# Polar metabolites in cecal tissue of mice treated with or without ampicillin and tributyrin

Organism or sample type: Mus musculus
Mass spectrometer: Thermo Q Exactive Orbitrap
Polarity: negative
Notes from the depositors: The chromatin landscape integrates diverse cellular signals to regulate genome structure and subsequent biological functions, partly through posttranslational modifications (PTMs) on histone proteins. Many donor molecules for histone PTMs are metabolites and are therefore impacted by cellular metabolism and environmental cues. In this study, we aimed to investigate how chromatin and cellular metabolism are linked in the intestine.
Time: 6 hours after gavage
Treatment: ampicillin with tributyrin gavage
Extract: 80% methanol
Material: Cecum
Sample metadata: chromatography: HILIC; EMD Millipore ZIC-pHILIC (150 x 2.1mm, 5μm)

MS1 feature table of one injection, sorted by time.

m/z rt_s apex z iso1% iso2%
158.082 832 2.2e5 - - -
112.988 832 2.1e5 - - -
189.004 832 1.8e5 - - -
82.972 832 1.8e5 - - -
161.009 832 1.6e5 - - -
115.004 832 1.3e5 - - -
379.069 832 1.3e5 - - -
134.865 832 1.1e5 - - -
264.055 832 1.1e5 - - -
424.127 832 6.3e4 - - -
181.966 832 6.2e4 - - -
249.062 832 5.7e4 - - -
471.080 833 6.7e4 1 20 11
142.999 834 4.2e5 1 6 -
134.895 834 3.6e5 - - -
152.872 834 1.6e5 - - -
154.869 834 1.1e5 - - -
445.107 834 2.2e5 1 14 11
449.107 834 1.7e5 - - -
521.034 834 1.1e5 - - -
771.064 834 8.0e4 1 19 29
539.105 834 8.0e4 - - -
501.106 834 7.3e4 1 25 -
537.008 834 5.8e4 1 14 23
646.050 834 5.5e4 - - -
391.101 836 5.1e5 - - -
160.842 836 3.9e5 - - -
313.057 836 2.6e5 1 19 -
393.098 836 1.6e5 - - -
304.071 836 1.5e5 - - -
229.001 836 9.4e4 - - -
160.062 836 7.6e4 - - -
274.093 836 6.8e4 - - -
269.014 836 5.8e4 - - -
261.088 836 5.4e4 - - -
290.088 836 5.2e4 - - -
543.174 836 3.6e5 1 24 -
469.140 836 9.1e4 - - -
531.175 836 6.4e4 1 24 -
455.122 836 5.6e4 1 15 -
250.093 838 1.5e5 - - -
321.083 838 6.8e4 - - -
154.087 838 5.8e4 - - -
124.040 838 5.1e4 - - -
529.159 838 2.6e5 1 19 -
613.051 838 8.6e4 1 32 -
496.148 838 7.0e4 1 18 -
450.108 838 5.9e4 - - -
355.125 840 1.4e5 - - -
137.036 840 5.3e4 - - -
555.138 840 2.1e5 1 22 4
459.136 840 6.3e4 - - -
127.006 842 1.9e5 - - -
63.962 842 8.6e4 - - -
433.113 842 7.4e4 - - -
123.917 842 7.2e4 - - -
468.140 842 3.9e5 - - -
538.145 842 1.4e5 - - -
508.112 842 8.1e4 1 18 -
605.155 842 6.3e4 1 26 10
121.030 844 2.5e5 - - -
164.836 844 1.6e5 - - -
252.063 844 1.3e5 - - -
402.133 844 8.9e4 - - -
375.108 844 6.7e4 - - -
501.194 844 7.2e4 1 22 5
242.034 845 3.7e5 - - -
123.962 845 3.6e5 - - -
109.041 845 3.2e5 - - -
106.981 845 1.3e5 - - -
123.918 845 8.2e4 - - -
124.186 845 7.0e4 - - -
101.072 845 6.8e4 - - -
543.042 846 3.1e5 1 14 20
793.072 846 1.5e5 1 23 27
348.087 847 1.9e5 - - -
270.077 847 1.0e5 - - -
191.995 847 8.3e4 - - -
254.034 847 8.2e4 - - -
80.965 847 7.0e4 - - -
93.973 847 6.3e4 - - -
572.080 848 4.9e5 1 20 5
874.097 848 4.4e5 1 31 -
559.169 848 4.2e5 1 22 5
668.057 848 1.9e5 1 17 25
558.173 848 8.5e4 - - -
512.143 848 6.4e4 1 22 -
146.059 849 1.8e5 - - -
81.953 849 1.8e5 - - -
125.035 849 1.6e5 - - -
111.947 849 1.4e5 - - -
413.134 849 8.2e4 - - -
343.124 849 7.7e4 - - -
454.138 850 1.4e5 1 18 4
465.128 850 1.0e5 - - -
547.170 850 8.5e4 1 21 -
72.993 851 4.2e5 - - -
123.902 851 1.7e5 - - -
340.115 851 1.5e5 - - -
123.828 851 1.0e5 - - -
127.015 851 9.9e4 - - -
320.066 851 9.5e4 - - -
224.020 851 7.0e4 - - -
166.029 851 6.8e4 - - -
332.044 851 6.7e4 - - -
124.098 851 6.3e4 - - -
206.082 851 5.5e4 - - -
286.978 851 5.0e4 - - -
399.095 853 2.9e5 - - -
395.064 853 7.7e4 - - -
398.098 853 5.8e4 - - -
503.069 853 1.1e5 1 22 6
511.055 853 5.6e4 1 19 -
593.117 855 5.3e4 1 26 -
369.084 857 4.4e5 1 14 -
473.059 857 1.5e5 1 17 -
472.062 857 6.0e4 - - -
563.107 859 8.8e4 1 22 5
339.074 861 4.5e5 1 11 -
230.013 861 2.2e5 - - -
61.996 861 1.6e5 - - -
191.037 861 1.5e5 - - -
365.053 861 1.2e5 - - -
368.088 861 9.4e4 - - -
338.078 861 9.4e4 - - -
161.009 861 5.6e4 - - -
493.047 861 1.5e5 1 19 5
443.048 861 1.2e5 1 15 4
521.035 861 1.0e5 1 11 17
771.064 861 7.4e4 1 22 27
537.008 861 5.8e4 1 14 21
531.157 861 5.3e4 1 24 -
269.014 862 3.2e5 - - -
389.073 862 2.6e5 - - -
316.034 862 1.1e5 - - -
228.000 862 9.7e4 - - -
148.044 862 7.5e4 - - -
610.167 863 9.4e4 1 27 -
492.196 863 5.4e4 1 24 10
275.088 864 3.0e5 1 10 -
103.999 864 1.9e5 - - -
271.004 864 1.8e5 - - -
205.035 864 1.4e5 - - -
327.087 864 1.3e5 - - -
208.986 864 1.3e5 - - -
294.993 864 1.1e5 - - -
263.060 864 9.2e4 - - -
237.040 864 8.1e4 - - -
268.018 864 7.4e4 - - -
114.056 864 6.6e4 - - -
267.072 864 6.1e4 - - -
407.167 864 5.8e4 - - -
242.067 864 5.5e4 - - -
286.978 864 5.4e4 - - -
170.997 864 5.1e4 - - -
357.067 864 5.0e4 - - -
464.108 865 1.1e5 - - -
75.009 866 3.5e5 - - -
245.078 866 3.1e5 - - -
254.015 866 1.4e5 - - -
205.072 866 1.2e5 - - -
161.009 866 1.1e5 - - -
231.099 866 1.0e5 - - -
105.019 866 1.0e5 - - -
230.067 866 8.5e4 - - -
144.006 866 8.2e4 - - -
196.000 866 8.2e4 - - -
256.086 866 8.0e4 - - -
239.140 866 6.3e4 - - -
349.003 866 5.1e4 - - -
515.143 867 2.2e5 1 19 -
628.178 867 1.8e5 1 25 8
488.145 867 6.7e4 1 27 -
111.009 868 4.8e5 - - -
71.014 868 3.5e5 - - -
117.019 868 3.1e5 - - -
228.993 868 2.4e5 1 9 -
114.020 868 2.3e5 - - -
264.109 868 1.8e5 1 12 -
83.014 868 1.6e5 - - -
209.067 868 1.4e5 - - -
95.025 868 1.3e5 - - -
122.025 868 1.2e5 - - -
262.014 868 1.2e5 2 20 -
206.031 868 1.1e5 - - -
88.004 868 1.1e5 - - -
102.056 868 9.5e4 - - -
107.036 868 8.1e4 - - -
166.023 868 7.2e4 - - -
305.063 868 5.5e4 - - -
175.061 868 5.2e4 - - -
199.033 868 5.2e4 - - -
323.073 868 5.1e4 - - -
441.126 869 5.1e4 - - -
84.009 870 3.1e5 - - -
103.040 870 2.2e5 - - -
140.072 870 2.0e5 - - -
180.067 870 1.2e5 - - -
237.062 870 1.1e5 - - -
273.029 870 8.6e4 - - -
